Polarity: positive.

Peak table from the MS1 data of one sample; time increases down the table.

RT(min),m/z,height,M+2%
8.30,336.324,5.2e3,-
8.30,890.528,3.3e3,-
8.30,904.474,2.7e3,-
8.31,744.561,1.3e4,-
8.31,406.269,4.4e3,-
8.31,457.386,4.4e3,-
8.31,247.167,4.0e3,-
8.31,568.429,3.9e3,-
8.31,915.538,2.3e3,-
8.31,479.357,2.3e3,-
8.32,718.539,4.6e3,-
8.33,359.241,5.3e3,-
8.33,610.576,3.3e3,-
8.34,229.142,6.0e3,-
8.34,217.104,6.0e3,-
8.36,236.073,4.7e3,-
8.37,341.303,5.4e3,-
8.37,312.091,4.0e3,21
8.38,745.559,4.5e3,-
8.38,828.544,3.2e3,-
8.39,633.150,5.9e3,39
8.39,669.414,3.8e3,-
8.39,371.098,3.4e3,-
8.39,752.517,2.5e3,-
8.39,248.059,3.7e3,-
8.39,355.070,3.4e3,-
8.40,433.379,4.7e3,-
8.40,455.361,2.9e3,-
8.40,487.279,2.8e3,-
8.40,284.292,2.8e3,-
8.40,621.435,5.2e3,-
8.41,406.263,4.4e3,-
8.41,794.596,2.5e3,-
8.44,147.933,5.7e3,-
8.44,727.564,2.9e3,-
8.45,776.585,4.8e3,-
8.46,788.536,4.8e3,-
8.46,236.070,4.5e3,-
8.46,721.646,3.0e3,-
8.46,721.638,2.7e3,-
8.46,305.157,2.6e3,-
8.47,166.102,4.7e3,-
8.47,732.558,1.5e4,-
8.47,737.515,4.3e3,-
8.48,685.434,1.0e4,-
8.48,522.597,9.7e3,8
8.48,607.392,3.2e3,-
8.48,218.151,2.5e3,-
8.48,164.118,2.3e3,-
8.48,688.533,1.9e4,8
8.48,693.491,8.3e3,-
8.48,709.509,8.2e3,-
8.48,148.087,3.8e3,-
8.48,567.378,2.7e3,-
8.49,788.553,6.1e3,-
8.51,209.204,1.7e4,-
8.51,280.099,8.2e3,-
8.51,167.995,4.8e3,-
8.51,366.376,4.4e3,-
8.51,382.317,3.5e3,-
8.51,132.055,3.5e3,-
8.51,285.301,2.6e3,-
8.51,179.062,2.4e3,-
8.51,649.463,1.3e4,-
8.51,686.439,4.0e3,-
8.51,727.571,2.6e3,-
8.52,792.585,8.7e3,25
8.52,217.104,6.0e3,-
8.52,814.568,4.8e3,-
8.52,471.332,4.4e3,-
8.52,628.515,3.6e3,-
8.52,556.457,1.8e4,6
8.52,229.142,7.5e3,-
8.52,512.430,5.9e3,-
8.52,427.305,5.7e3,-
8.52,557.458,5.6e3,-
8.52,149.081,4.6e3,-
8.53,517.386,1.9e4,5
8.53,473.361,6.8e3,-
8.53,584.488,5.0e3,-
8.53,540.462,4.8e3,-
8.53,271.154,2.8e3,-
8.53,385.346,2.4e3,-
8.53,367.336,2.3e3,-
8.54,638.609,2.9e3,-
8.55,230.141,2.6e3,-
8.56,669.425,3.1e3,-
8.59,118.121,6.0e3,-
8.59,357.137,6.6e3,-
8.59,166.106,5.2e3,-
8.59,364.356,3.9e3,-
8.60,413.470,1.1e4,-
8.60,149.023,1.0e4,-
8.60,429.240,5.0e3,-
8.60,121.028,3.2e3,-
8.60,383.275,3.0e3,-
8.60,167.033,2.8e3,-
8.61,229.139,6.5e3,-
8.61,689.556,6.3e3,10
8.61,165.112,2.9e3,-
8.62,148.085,4.0e3,-
8.62,665.460,3.0e3,-
8.64,118.064,5.4e3,-
8.64,305.157,3.4e3,-
8.64,383.203,2.8e3,-
8.65,814.562,3.3e3,-
8.65,711.538,3.3e3,-
8.65,220.023,5.2e3,-
8.65,626.393,2.4e3,-
8.66,768.578,6.6e3,-
8.66,425.214,3.8e3,-
8.66,669.414,3.8e3,-
8.66,234.040,1.8e4,-
8.66,754.534,1.4e4,-
8.67,459.300,8.3e3,-
8.67,403.235,3.3e3,-
8.67,504.359,3.1e3,-
8.67,481.284,2.6e3,-
8.67,306.132,2.5e3,-
8.67,248.055,4.5e3,-
8.71,550.628,7.2e3,9
8.71,149.081,4.5e3,-
8.73,733.556,1.2e4,-
8.73,236.070,3.2e3,-
8.75,236.073,3.3e3,-
8.75,321.314,4.3e3,-
8.76,664.466,4.2e3,-
8.78,229.142,5.7e3,-
8.82,435.395,2.3e3,-
8.84,312.327,8.8e3,-
8.85,664.456,2.5e3,-
8.87,441.297,3.4e3,-
8.88,166.106,4.1e3,-
8.88,419.316,3.1e3,-
8.91,521.509,4.4e3,-
8.91,236.070,2.5e3,-
8.92,560.499,4.5e3,9
8.93,520.509,1.3e4,-
8.93,229.139,4.4e3,-
8.94,354.285,2.5e3,-
8.98,229.142,4.4e3,-
9.00,209.204,1.8e4,-
9.00,332.336,1.4e4,-
9.00,310.314,6.2e3,-
9.00,280.098,5.7e3,-
9.00,167.993,4.1e3,-
9.00,132.055,3.9e3,-
9.00,382.318,3.3e3,-
9.02,229.139,4.9e3,-
9.03,706.535,3.1e3,-
9.03,405.261,5.4e3,-
9.04,229.142,4.5e3,-
9.06,217.107,4.3e3,-
9.17,359.238,2.7e3,-
9.22,149.931,1.3e4,-
9.22,270.279,2.5e3,-
9.24,229.142,4.8e3,-
9.30,703.575,3.1e3,-
9.30,768.588,3.0e3,-
9.35,732.552,3.0e3,-
9.36,768.586,2.3e3,-
9.37,248.059,3.2e3,-
9.38,147.931,1.3e4,-
9.46,429.371,5.4e3,-
9.46,532.386,5.7e3,-
9.46,229.139,5.6e3,-
9.50,284.298,1.7e4,-
9.50,332.337,1.4e4,-
9.50,280.100,7.1e3,-
9.50,310.313,6.7e3,-
9.50,140.998,5.1e3,-
9.50,382.317,3.3e3,-
9.50,179.064,2.9e3,-
9.51,787.603,2.4e3,-
9.52,125.084,1.8e4,-
9.52,405.260,8.5e3,-
9.52,359.240,4.7e3,-
9.52,236.070,4.2e3,-
9.52,217.104,8.0e3,-
9.53,493.313,1.1e4,-
9.53,166.104,5.5e3,-
9.54,109.075,4.5e3,-
9.54,279.092,8.4e3,-
9.55,165.111,2.8e3,-
9.56,553.390,4.7e3,-
9.56,531.406,2.3e3,-
9.56,450.291,2.6e3,-
9.57,136.021,4.4e3,-
9.57,137.107,3.8e3,-
9.58,229.142,6.2e3,-
9.59,123.090,1.0e4,-
9.60,229.139,6.0e3,-
9.60,725.555,2.8e3,-
9.64,746.570,2.4e3,-
9.74,236.070,3.7e3,-
9.75,759.578,2.5e3,-
9.77,229.139,5.6e3,-
9.78,833.584,3.8e3,-
9.80,383.330,6.1e3,8
9.82,493.317,9.2e3,-
9.84,810.597,1.0e4,-
9.84,832.581,8.2e3,-
9.84,811.599,4.5e3,-
9.87,229.142,6.4e3,-
9.88,217.104,7.1e3,-
9.89,416.362,2.9e3,-
9.92,738.548,1.1e4,11
10.00,310.314,7.6e3,-
10.00,280.099,7.5e3,-
10.00,393.212,6.8e3,-
10.02,229.142,6.8e3,-
10.04,450.290,2.9e3,-
10.04,532.385,6.5e3,-
10.07,786.599,1.2e4,-
10.08,808.581,1.2e4,-
10.08,229.142,6.3e3,-
10.10,722.554,8.5e3,12
10.13,787.602,4.8e3,-
10.14,788.618,2.5e3,-
10.15,359.243,3.5e3,-
10.15,518.492,2.9e3,-
10.15,811.599,2.5e3,16
10.16,558.484,3.3e3,-
10.18,444.337,2.6e3,-
10.19,229.139,6.3e3,-
10.20,217.104,7.4e3,-
10.21,261.127,6.4e3,-
10.21,429.372,5.8e3,-
10.21,430.377,4.4e3,8
10.25,538.343,2.5e3,-
10.25,247.167,2.5e3,-
10.26,226.948,2.7e3,-
10.36,226.955,2.4e3,-
10.41,247.167,2.3e3,-
10.48,248.055,3.1e3,-
10.49,312.155,2.3e3,-
10.49,164.117,2.4e3,-
10.49,167.153,2.3e3,-
10.49,312.149,2.3e3,-
10.50,370.358,1.2e4,-
10.50,393.211,8.1e3,-
10.50,167.996,6.4e3,-
10.50,382.315,3.2e3,-
10.50,316.927,3.1e3,-
10.51,111.091,1.0e4,-
10.51,138.101,6.7e3,-
10.51,150.101,5.3e3,-
10.51,274.273,2.9e3,-
10.52,724.568,3.0e3,-
10.53,97.075,6.3e3,-
10.57,437.193,3.9e3,-
10.57,338.339,3.3e3,-
10.57,337.104,2.5e3,-
10.57,316.930,2.5e3,-
10.58,106.059,2.0e4,-
10.58,361.234,1.5e4,-
10.58,359.239,1.3e4,-
10.58,121.965,1.2e4,-
10.58,149.931,8.5e3,-
10.58,185.114,7.1e3,-
10.58,123.963,5.5e3,-
10.58,254.138,5.4e3,-
10.58,326.875,4.9e3,-
10.58,441.297,3.6e3,-
10.58,100.112,3.4e3,-
10.58,191.128,3.1e3,-
10.58,62.930,3.0e3,-
10.59,118.121,1.9e4,-
10.59,165.112,1.9e4,-
10.59,125.085,1.8e4,-
10.59,236.070,1.2e4,-
10.59,217.107,1.1e4,-
10.59,166.106,1.0e4,-
10.59,713.443,1.0e4,-
10.59,229.139,9.8e3,-
10.59,532.387,8.9e3,-
10.59,148.086,7.7e3,-
10.59,110.071,5.1e3,-
10.59,189.113,5.1e3,-
10.59,177.112,3.7e3,-
10.59,204.123,3.6e3,-
10.59,162.101,3.3e3,-
10.59,447.906,3.2e3,-
10.59,517.387,2.4e3,-
10.59,175.097,2.3e3,-
10.59,362.924,1.8e4,-
10.59,566.889,1.3e4,-
10.59,854.566,1.2e4,-
10.59,498.898,1.2e4,-
10.59,702.865,1.1e4,-
10.59,576.409,1.0e4,-
10.59,634.879,9.7e3,-
10.59,620.436,8.3e3,-
10.59,770.853,8.1e3,-
10.59,213.113,2.9e3,-
10.59,708.493,2.8e3,-
10.60,709.582,1.4e4,-
10.60,828.550,1.4e4,-
10.60,818.597,1.4e4,-
10.60,823.535,1.1e4,-
10.60,858.587,9.8e3,-
10.60,291.887,7.6e3,-
10.60,306.892,5.7e3,-
10.60,757.541,2.0e4,-
10.60,494.809,1.7e4,-
10.60,728.523,1.5e4,-
10.60,870.547,1.5e4,-
10.60,385.902,1.2e4,-
10.60,328.896,8.8e3,-
10.60,860.612,7.3e3,-
10.60,738.525,7.3e3,-
10.60,856.573,6.6e3,-
10.60,784.868,5.6e3,-
10.60,859.610,4.3e3,-
10.61,198.940,2.0e4,-
10.61,364.260,1.9e4,-
10.61,764.057,1.9e4,-
10.61,385.755,1.9e4,-
10.61,750.049,1.6e4,-
10.61,729.584,1.6e4,-
10.61,463.742,1.6e4,-
10.61,740.525,1.5e4,-
10.61,793.560,1.5e4,-
10.61,842.522,1.5e4,-
10.61,383.788,1.5e4,-
10.61,404.784,1.4e4,-
10.61,723.046,1.3e4,-
10.61,477.756,1.3e4,-
10.61,592.473,1.3e4,-
10.61,717.591,1.3e4,-
10.61,339.219,1.2e4,-
10.61,753.540,1.2e4,-
10.61,405.785,1.1e4,-
10.61,426.315,1.1e4,-
10.61,830.563,1.1e4,-
10.61,362.759,1.1e4,-
10.61,386.760,1.1e4,-
10.61,257.936,1.0e4,-
10.61,384.284,9.9e3,-
10.61,762.033,9.9e3,-
10.61,416.789,9.6e3,-
10.61,410.763,9.6e3,-
10.61,414.291,9.5e3,-
10.61,497.195,9.0e3,-
10.61,346.256,8.5e3,-
10.61,719.429,8.4e3,-
10.61,476.314,8.3e3,-
10.61,806.082,8.2e3,-
10.61,373.266,8.1e3,-
10.61,733.025,7.9e3,-
10.61,772.057,7.8e3,-
10.61,199.951,6.6e3,-
10.61,456.759,6.6e3,-
10.61,609.526,6.6e3,-
10.61,760.044,6.3e3,-
10.61,240.965,6.2e3,-
10.61,802.517,6.1e3,-
10.61,360.220,5.8e3,-
10.61,544.334,5.4e3,-
10.61,216.950,5.0e3,-
10.61,771.054,4.9e3,-
10.61,526.295,4.8e3,-
10.61,868.539,4.7e3,-
10.61,387.273,4.4e3,-
10.61,548.409,4.1e3,-
10.61,532.376,3.7e3,-
10.61,492.342,3.7e3,-
10.61,540.245,3.5e3,-
10.61,585.520,3.3e3,-
10.61,500.272,3.0e3,-
10.61,486.739,3.0e3,-
10.61,623.502,3.0e3,-
10.61,700.529,1.9e4,-
10.61,577.519,1.8e4,-
10.61,361.272,1.7e4,-
10.61,716.516,1.7e4,-
10.61,390.750,1.5e4,-
10.61,575.502,1.5e4,-
10.61,702.547,1.5e4,-
10.61,797.622,1.4e4,-
10.61,472.734,1.3e4,-
10.61,627.532,1.2e4,-
10.61,625.512,1.2e4,-
10.61,395.756,1.1e4,-
10.61,422.228,1.1e4,-
10.61,701.542,1.1e4,-
10.61,759.051,1.1e4,-
10.61,731.598,9.7e3,-
10.61,370.245,9.5e3,-
10.61,476.309,8.6e3,-
10.61,604.533,8.5e3,-
10.61,490.810,8.4e3,-
10.61,331.843,8.2e3,-
10.61,599.504,8.1e3,-
10.61,594.489,6.8e3,-
10.61,385.277,6.7e3,-
10.61,360.848,6.5e3,-
10.61,377.737,6.5e3,-
10.61,566.452,6.2e3,-
10.61,628.543,5.9e3,-
